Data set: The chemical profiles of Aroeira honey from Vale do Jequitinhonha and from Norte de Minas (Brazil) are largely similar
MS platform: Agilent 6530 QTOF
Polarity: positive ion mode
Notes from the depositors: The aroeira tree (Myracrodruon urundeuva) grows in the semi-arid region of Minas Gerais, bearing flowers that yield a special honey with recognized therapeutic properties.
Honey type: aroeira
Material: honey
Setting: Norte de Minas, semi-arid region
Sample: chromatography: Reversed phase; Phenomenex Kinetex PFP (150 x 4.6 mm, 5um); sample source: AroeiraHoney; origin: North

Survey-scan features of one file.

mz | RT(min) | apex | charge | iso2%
234.148 | 8.51 | 1.4e3 | - | -
136.075 | 8.51 | 9.9e2 | - | -
325.120 | 8.52 | 2.7e3 | - | -
363.114 | 8.52 | 1.3e3 | - | -
186.147 | 8.53 | 1.3e3 | - | -
214.087 | 8.53 | 1.0e3 | - | -
133.927 | 8.54 | 1.8e3 | - | -
152.981 | 8.54 | 1.3e3 | - | -
169.076 | 8.55 | 2.9e3 | - | -
153.140 | 8.55 | 1.2e3 | - | -
123.118 | 8.55 | 9.6e2 | - | -
200.105 | 8.55 | 1.4e3 | - | -
261.047 | 8.55 | 1.3e3 | - | -
335.167 | 8.55 | 1.1e3 | - | -
135.081 | 8.55 | 1.0e3 | - | -
479.167 | 8.56 | 1.6e3 | 1 | -
309.125 | 8.56 | 1.1e3 | - | -
273.186 | 8.56 | 9.7e2 | - | -
127.039 | 8.56 | 9.7e2 | - | -
275.049 | 8.57 | 3.0e3 | - | -
161.106 | 8.57 | 2.9e3 | - | -
216.979 | 8.57 | 1.1e3 | - | -
387.154 | 8.57 | 1.0e3 | - | -
311.139 | 8.57 | 9.9e2 | - | -
294.993 | 8.58 | 1.7e3 | - | -
399.128 | 8.58 | 1.3e3 | - | -
157.003 | 8.58 | 1.1e3 | - | -
127.053 | 8.59 | 1.8e3 | - | -
469.115 | 8.59 | 1.4e3 | - | -
217.104 | 8.59 | 1.3e3 | - | -
297.030 | 8.59 | 1.3e3 | - | -
551.233 | 8.59 | 1.2e3 | - | -
323.197 | 8.59 | 1.0e3 | - | -
157.077 | 8.59 | 9.8e2 | - | -
447.134 | 8.60 | 3.4e3 | 1 | -
390.182 | 8.60 | 3.1e3 | - | -
341.021 | 8.60 | 2.2e3 | - | -
116.055 | 8.60 | 1.9e3 | - | -
429.169 | 8.60 | 1.2e3 | - | -
407.168 | 8.60 | 1.1e3 | - | -
158.061 | 8.60 | 1.0e3 | - | -
507.203 | 8.60 | 1.0e3 | - | -
296.992 | 8.60 | 9.9e2 | - | -
289.118 | 8.60 | 2.8e3 | - | -
375.155 | 8.60 | 2.7e3 | 1 | -
349.101 | 8.60 | 1.4e3 | - | -
376.099 | 8.60 | 1.3e3 | - | -
158.082 | 8.60 | 1.1e3 | - | -
103.054 | 8.60 | 1.0e3 | - | -
533.219 | 8.60 | 1.0e3 | - | -
301.005 | 8.60 | 1.0e3 | - | -
104.050 | 8.60 | 9.7e2 | - | -
145.123 | 8.60 | 9.6e2 | - | -
465.186 | 8.61 | 2.2e3 | 1 | -
136.112 | 8.62 | 1.4e3 | - | -
118.087 | 8.63 | 3.0e3 | - | -
353.121 | 8.63 | 1.8e3 | - | -
365.129 | 8.63 | 1.6e3 | - | -
201.120 | 8.63 | 1.1e3 | - | -
240.944 | 8.64 | 2.2e3 | - | -
150.112 | 8.64 | 1.2e3 | - | -
382.151 | 8.64 | 1.2e3 | - | -
347.124 | 8.65 | 2.8e3 | - | -
297.088 | 8.65 | 1.5e3 | - | -
340.166 | 8.65 | 1.1e3 | - | -
109.074 | 8.65 | 9.8e2 | - | -
280.148 | 8.65 | 1.7e3 | - | -
265.021 | 8.65 | 1.3e3 | - | -
127.072 | 8.65 | 1.2e3 | - | -
139.075 | 8.65 | 1.1e3 | - | -
123.099 | 8.66 | 2.1e3 | - | -
280.144 | 8.66 | 1.9e3 | - | -
406.139 | 8.66 | 1.1e3 | - | -
405.165 | 8.67 | 3.7e3 | - | -
137.963 | 8.67 | 1.5e3 | - | -
295.116 | 8.67 | 1.4e3 | - | -
276.152 | 8.67 | 1.2e3 | - | -
132.101 | 8.67 | 1.1e3 | - | -
455.149 | 8.67 | 1.0e3 | - | -
140.957 | 8.68 | 1.1e3 | - | -
149.058 | 8.69 | 1.8e3 | - | -
347.083 | 8.69 | 1.5e3 | - | -
297.237 | 8.69 | 1.3e3 | - | -
304.129 | 8.69 | 1.3e3 | - | -
138.964 | 8.69 | 1.2e3 | - | -
229.067 | 8.69 | 1.1e3 | - | -
256.108 | 8.70 | 3.1e3 | - | -
265.024 | 8.70 | 1.2e3 | - | -
135.081 | 8.70 | 1.0e3 | - | -
349.095 | 8.70 | 9.6e2 | - | -
158.059 | 8.71 | 1.0e3 | - | -
229.070 | 8.71 | 1.2e3 | - | -
207.032 | 8.71 | 1.2e3 | - | -
223.066 | 8.71 | 1.0e3 | - | -
124.039 | 8.71 | 9.8e2 | - | -
211.087 | 8.72 | 2.4e3 | - | -
126.949 | 8.72 | 1.1e3 | - | -
257.133 | 8.73 | 1.2e3 | - | -
271.108 | 8.74 | 2.9e3 | 1 | -
134.891 | 8.74 | 1.6e3 | - | -
217.106 | 8.74 | 1.5e3 | - | -
315.156 | 8.74 | 1.5e3 | - | -
162.111 | 8.74 | 1.3e3 | - | -
155.154 | 8.75 | 3.2e3 | - | -
150.113 | 8.75 | 1.6e3 | - | -
382.148 | 8.75 | 1.4e3 | - | -
255.270 | 8.75 | 1.1e3 | - | -
164.930 | 8.75 | 9.7e2 | - | -
279.160 | 8.76 | 1.1e3 | - | -
134.893 | 8.76 | 1.1e3 | - | -
349.100 | 8.76 | 1.3e3 | - | -
263.138 | 8.76 | 1.2e3 | - | -
179.071 | 8.76 | 1.1e3 | - | -
266.129 | 8.77 | 3.9e3 | - | -
499.143 | 8.77 | 1.7e3 | - | -
111.044 | 8.77 | 9.6e2 | - | -
225.110 | 8.78 | 1.2e3 | - | -
273.183 | 8.78 | 1.1e3 | - | -
311.137 | 8.78 | 9.7e2 | - | -
114.950 | 8.78 | 9.6e2 | - | -
245.097 | 8.78 | 9.5e2 | - | -
558.959 | 8.79 | 1.4e3 | - | -
217.104 | 8.79 | 1.3e3 | - | -
122.969 | 8.79 | 1.1e3 | - | -
552.971 | 8.80 | 3.7e3 | 1 | -
285.063 | 8.80 | 2.4e3 | - | -
138.961 | 8.80 | 1.1e3 | - | -
465.183 | 8.80 | 1.0e3 | - | -
114.066 | 8.80 | 9.8e2 | - | -
284.069 | 8.81 | 2.8e3 | - | -
169.122 | 8.81 | 1.9e3 | - | -
376.196 | 8.81 | 1.3e3 | - | -
151.111 | 8.81 | 1.2e3 | - | -
201.121 | 8.81 | 1.1e3 | - | -
144.101 | 8.81 | 1.0e3 | - | -
216.980 | 8.81 | 1.0e3 | - | -
365.132 | 8.82 | 1.2e3 | - | -
141.002 | 8.82 | 1.0e3 | - | -
243.093 | 8.82 | 1.9e3 | - | -
151.114 | 8.82 | 1.6e3 | - | -
465.189 | 8.82 | 1.2e3 | - | -
123.116 | 8.83 | 1.8e3 | - | -
329.172 | 8.84 | 2.6e3 | - | -
345.043 | 8.84 | 1.5e3 | - | -
303.012 | 8.84 | 1.3e3 | - | -
943.992 | 8.84 | 1.1e3 | - | -
211.145 | 8.84 | 9.6e2 | - | -
105.035 | 8.85 | 2.5e3 | - | -
393.297 | 8.85 | 2.3e3 | 1 | -
207.032 | 8.85 | 1.5e3 | - | -
321.096 | 8.85 | 1.5e3 | - | -
175.006 | 8.85 | 1.3e3 | - | -
102.507 | 8.85 | 1.3e3 | - | -
681.221 | 8.85 | 1.1e3 | - | -
127.073 | 8.85 | 1.0e3 | - | -
236.985 | 8.86 | 4.2e3 | 1 | 46
401.032 | 8.86 | 3.8e3 | 1 | -
431.068 | 8.86 | 3.3e3 | - | -
254.950 | 8.86 | 2.8e3 | 1 | 43
253.029 | 8.86 | 2.5e3 | - | -
225.034 | 8.86 | 2.5e3 | - | -
234.033 | 8.86 | 2.4e3 | - | -
449.077 | 8.86 | 2.2e3 | - | -
315.156 | 8.86 | 2.1e3 | - | -
147.983 | 8.86 | 2.0e3 | - | -
483.034 | 8.86 | 1.8e3 | - | -
189.038 | 8.86 | 1.6e3 | - | -
414.273 | 8.86 | 1.5e3 | - | -
192.992 | 8.86 | 1.3e3 | - | -
119.050 | 8.86 | 1.3e3 | - | -
285.001 | 8.86 | 1.2e3 | - | -
833.134 | 8.86 | 1.2e3 | - | -
176.986 | 8.86 | 1.1e3 | - | -
133.029 | 8.86 | 9.8e2 | - | -
159.041 | 8.87 | 4.2e3 | 1 | -
607.110 | 8.87 | 3.9e3 | 1 | -
403.071 | 8.87 | 3.7e3 | - | -
407.137 | 8.87 | 3.6e3 | - | -
118.981 | 8.87 | 3.6e3 | - | -
425.052 | 8.87 | 3.5e3 | - | -
369.082 | 8.87 | 3.2e3 | - | -
589.196 | 8.87 | 3.1e3 | - | -
629.091 | 8.87 | 2.9e3 | 1 | -
136.076 | 8.87 | 2.5e3 | - | -
105.040 | 8.87 | 2.4e3 | - | -
254.952 | 8.87 | 2.3e3 | 1 | 52
243.114 | 8.87 | 2.3e3 | - | -
156.034 | 8.87 | 2.2e3 | 2 | -
162.037 | 8.87 | 1.7e3 | - | -
583.133 | 8.87 | 1.7e3 | - | -
805.135 | 8.87 | 1.7e3 | - | -
307.150 | 8.87 | 1.6e3 | - | -
569.148 | 8.87 | 1.6e3 | - | -
370.082 | 8.87 | 1.4e3 | - | -
399.125 | 8.87 | 1.4e3 | - | -
136.050 | 8.87 | 1.3e3 | - | -
429.169 | 8.87 | 1.3e3 | - | -
143.047 | 8.87 | 1.3e3 | - | -
107.048 | 8.87 | 1.3e3 | - | -
140.047 | 8.87 | 1.2e3 | - | -
210.962 | 8.87 | 1.1e3 | - | -
245.078 | 8.87 | 1.1e3 | - | -
134.036 | 8.87 | 1.0e3 | - | -
827.113 | 8.87 | 1.0e3 | - | -
205.030 | 8.87 | 3.5e3 | - | -
264.980 | 8.87 | 3.2e3 | - | -
176.039 | 8.87 | 2.1e3 | - | -
535.237 | 8.87 | 2.1e3 | - | -
225.105 | 8.87 | 1.9e3 | - | -
360.105 | 8.87 | 1.8e3 | - | -
414.269 | 8.87 | 1.7e3 | - | -
501.046 | 8.87 | 1.7e3 | - | -
623.074 | 8.87 | 1.7e3 | - | -
193.016 | 8.87 | 1.6e3 | - | -
107.050 | 8.87 | 1.3e3 | - | -
224.999 | 8.87 | 1.2e3 | - | -
357.119 | 8.87 | 1.2e3 | - | -
108.057 | 8.87 | 1.1e3 | - | -
266.981 | 8.87 | 1.0e3 | - | -
414.161 | 8.87 | 9.9e2 | - | -
148.990 | 8.88 | 1.7e3 | - | -
143.069 | 8.88 | 1.4e3 | - | -
146.000 | 8.88 | 1.2e3 | - | -
499.144 | 8.89 | 3.3e3 | - | -
235.026 | 8.89 | 1.9e3 | - | -
223.001 | 8.89 | 1.8e3 | - | -
401.076 | 8.89 | 1.8e3 | - | -
263.025 | 8.89 | 1.3e3 | - | -
117.068 | 8.90 | 2.4e3 | - | -
239.120 | 8.90 | 1.3e3 | - | -
455.152 | 8.90 | 1.2e3 | - | -
233.136 | 8.90 | 1.0e3 | - | -
267.121 | 8.91 | 3.7e3 | - | -
117.058 | 8.91 | 2.4e3 | - | -
195.092 | 8.91 | 1.8e3 | - | -
175.123 | 8.91 | 1.7e3 | - | -
115.054 | 8.91 | 1.4e3 | - | -
130.065 | 8.92 | 3.7e3 | - | -
513.159 | 8.92 | 1.8e3 | - | -
441.801 | 8.92 | 1.4e3 | - | -
343.131 | 8.92 | 1.1e3 | - | -
105.035 | 8.93 | 1.4e3 | - | -
179.037 | 8.93 | 1.2e3 | - | -
299.104 | 8.94 | 3.0e3 | 1 | -
281.099 | 8.94 | 1.3e3 | - | -
359.131 | 8.94 | 1.1e3 | - | -
327.202 | 8.95 | 3.7e3 | - | -
365.152 | 8.95 | 1.4e3 | - | -
344.227 | 8.95 | 1.2e3 | - | -
337.091 | 8.95 | 9.7e2 | - | -
345.149 | 8.96 | 1.4e3 | - | -
150.110 | 8.96 | 1.1e3 | - | -
133.065 | 8.96 | 1.0e3 | - | -
118.065 | 8.97 | 2.3e3 | - | -
305.157 | 8.97 | 2.2e3 | - | -
218.117 | 8.98 | 3.2e3 | - | -
261.127 | 8.98 | 2.0e3 | - | -
264.123 | 8.98 | 1.8e3 | - | -
147.103 | 8.98 | 1.6e3 | - | -
409.154 | 8.98 | 1.4e3 | - | -
104.050 | 8.98 | 1.1e3 | - | -
351.134 | 8.98 | 3.0e3 | 1 | -
107.085 | 8.98 | 2.9e3 | - | -
128.049 | 8.98 | 2.1e3 | - | -
109.103 | 8.98 | 1.7e3 | - | -
261.040 | 8.98 | 1.2e3 | - | -
597.295 | 8.98 | 1.1e3 | - | -
111.080 | 8.98 | 9.7e2 | - | -
289.094 | 8.99 | 2.5e3 | 1 | -
303.106 | 8.99 | 2.1e3 | - | -
253.052 | 8.99 | 1.7e3 | - | -
209.084 | 8.99 | 1.5e3 | - | -
143.001 | 8.99 | 1.3e3 | - | -
265.023 | 8.99 | 1.2e3 | - | -
247.098 | 8.99 | 1.1e3 | - | -
263.072 | 9.00 | 2.7e3 | - | -
257.126 | 9.00 | 2.6e3 | 1 | -
325.072 | 9.00 | 2.5e3 | - | -
435.238 | 9.00 | 2.3e3 | - | -
461.245 | 9.00 | 1.7e3 | - | -
287.109 | 9.00 | 1.6e3 | - | -
243.094 | 9.00 | 1.6e3 | - | -
437.233 | 9.00 | 1.5e3 | - | -
283.105 | 9.00 | 1.3e3 | - | -
323.029 | 9.00 | 9.8e2 | - | -
195.157 | 9.01 | 3.5e3 | 1 | -
221.114 | 9.01 | 1.6e3 | - | -
133.101 | 9.01 | 1.2e3 | - | -
136.116 | 9.01 | 1.1e3 | - | -
351.092 | 9.01 | 1.1e3 | - | -
239.126 | 9.02 | 2.7e3 | - | -
127.006 | 9.02 | 1.2e3 | - | -
111.083 | 9.02 | 1.1e3 | - | -
271.085 | 9.03 | 1.9e3 | - | -
333.144 | 9.03 | 4.0e3 | - | -
382.146 | 9.03 | 1.2e3 | - | -
363.162 | 9.05 | 2.6e3 | 1 | -
245.136 | 9.05 | 2.5e3 | - | -
365.106 | 9.05 | 1.2e3 | - | -
285.161 | 9.06 | 2.1e3 | - | -
347.084 | 9.06 | 1.6e3 | - | -
236.160 | 9.06 | 9.8e2 | - | -
215.122 | 9.07 | 1.6e3 | - | -
141.000 | 9.07 | 1.1e3 | - | -
284.103 | 9.08 | 1.6e3 | - | -
195.090 | 9.08 | 1.1e3 | - | -
275.147 | 9.09 | 2.3e3 | - | -
276.160 | 9.09 | 2.3e3 | - | -
279.157 | 9.09 | 1.1e3 | - | -
348.123 | 9.09 | 9.6e2 | - | -
305.153 | 9.09 | 1.5e3 | - | -
149.060 | 9.09 | 1.5e3 | - | -
132.101 | 9.09 | 1.3e3 | - | -
371.163 | 9.09 | 1.2e3 | - | -
259.115 | 9.09 | 1.2e3 | - | -
249.109 | 9.09 | 1.1e3 | - | -
166.959 | 9.09 | 1.1e3 | - | -
167.106 | 9.10 | 1.6e3 | - | -
161.057 | 9.10 | 1.4e3 | - | -
126.968 | 9.10 | 1.2e3 | - | -
128.143 | 9.10 | 1.0e3 | - | -
267.119 | 9.11 | 2.4e3 | 1 | -
359.130 | 9.11 | 1.9e3 | - | -
149.095 | 9.11 | 1.7e3 | - | -
399.124 | 9.11 | 1.1e3 | - | -
144.083 | 9.11 | 1.0e3 | - | -
215.126 | 9.12 | 1.8e3 | - | -
377.139 | 9.12 | 1.6e3 | - | -
344.136 | 9.12 | 1.6e3 | - | -
313.121 | 9.12 | 1.3e3 | - | -
223.097 | 9.13 | 1.7e3 | - | -
455.151 | 9.13 | 1.6e3 | 1 | -
124.037 | 9.13 | 1.4e3 | - | -
357.116 | 9.13 | 1.1e3 | - | -
343.135 | 9.13 | 9.7e2 | - | -
309.124 | 9.14 | 2.1e3 | - | -
150.112 | 9.14 | 1.7e3 | - | -
149.058 | 9.14 | 1.5e3 | - | -
122.969 | 9.14 | 1.0e3 | - | -
121.029 | 9.14 | 3.6e3 | - | -
379.150 | 9.14 | 1.4e3 | - | -
357.208 | 9.14 | 1.3e3 | - | -
245.100 | 9.15 | 1.9e3 | - | -
315.153 | 9.15 | 1.8e3 | - | -
176.985 | 9.15 | 1.8e3 | - | -
261.127 | 9.15 | 1.4e3 | - | -
382.144 | 9.15 | 1.4e3 | - | -
194.157 | 9.15 | 1.0e3 | - | -
377.144 | 9.16 | 1.5e3 | - | -
195.075 | 9.16 | 1.1e3 | - | -
253.053 | 9.17 | 2.9e3 | - | -
259.121 | 9.17 | 2.3e3 | - | -
449.195 | 9.17 | 2.2e3 | - | -
123.116 | 9.17 | 1.7e3 | - | -
179.069 | 9.17 | 1.0e3 | - | -
243.942 | 9.17 | 1.0e3 | - | -
239.114 | 9.18 | 3.5e3 | - | -
393.122 | 9.18 | 2.5e3 | - | -
263.130 | 9.18 | 2.3e3 | - | -
597.296 | 9.18 | 2.1e3 | 1 | -
281.045 | 9.18 | 2.1e3 | - | -
243.091 | 9.18 | 2.0e3 | - | -
221.102 | 9.18 | 2.0e3 | - | -
497.234 | 9.18 | 1.9e3 | 1 | 37
111.012 | 9.18 | 1.8e3 | - | -
383.299 | 9.18 | 1.7e3 | - | -
261.131 | 9.18 | 1.6e3 | - | -
465.185 | 9.18 | 1.3e3 | - | -
465.237 | 9.18 | 1.2e3 | - | -
266.066 | 9.18 | 1.2e3 | - | -
443.137 | 9.18 | 1.1e3 | - | -
551.256 | 9.18 | 1.0e3 | - | -
478.233 | 9.19 | 4.1e3 | - | -
227.094 | 9.19 | 4.1e3 | - | -
415.237 | 9.19 | 3.7e3 | 1 | -
271.064 | 9.19 | 3.6e3 | - | -
258.126 | 9.19 | 3.6e3 | - | -
143.001 | 9.19 | 3.1e3 | - | -
105.070 | 9.19 | 2.7e3 | - | -
249.093 | 9.19 | 2.2e3 | - | -
541.108 | 9.19 | 1.9e3 | - | -
331.062 | 9.19 | 1.8e3 | - | -
207.117 | 9.19 | 1.6e3 | - | -
571.141 | 9.19 | 1.6e3 | - | -
401.249 | 9.19 | 1.6e3 | - | -
365.226 | 9.19 | 1.5e3 | - | -
290.092 | 9.19 | 1.4e3 | - | -
237.080 | 9.19 | 1.4e3 | - | -
581.267 | 9.19 | 1.4e3 | - | -
321.094 | 9.19 | 1.4e3 | - | -
110.071 | 9.19 | 1.3e3 | - | -
573.144 | 9.19 | 1.3e3 | - | -
196.160 | 9.19 | 1.1e3 | - | -
341.068 | 9.19 | 1.1e3 | - | -
240.115 | 9.19 | 1.0e3 | - | -
625.113 | 9.19 | 1.0e3 | - | -
124.991 | 9.19 | 1.0e3 | - | -
212.176 | 9.19 | 1.0e3 | - | -
509.172 | 9.19 | 4.2e3 | 1 | 63
199.117 | 9.19 | 4.1e3 | 2 | -
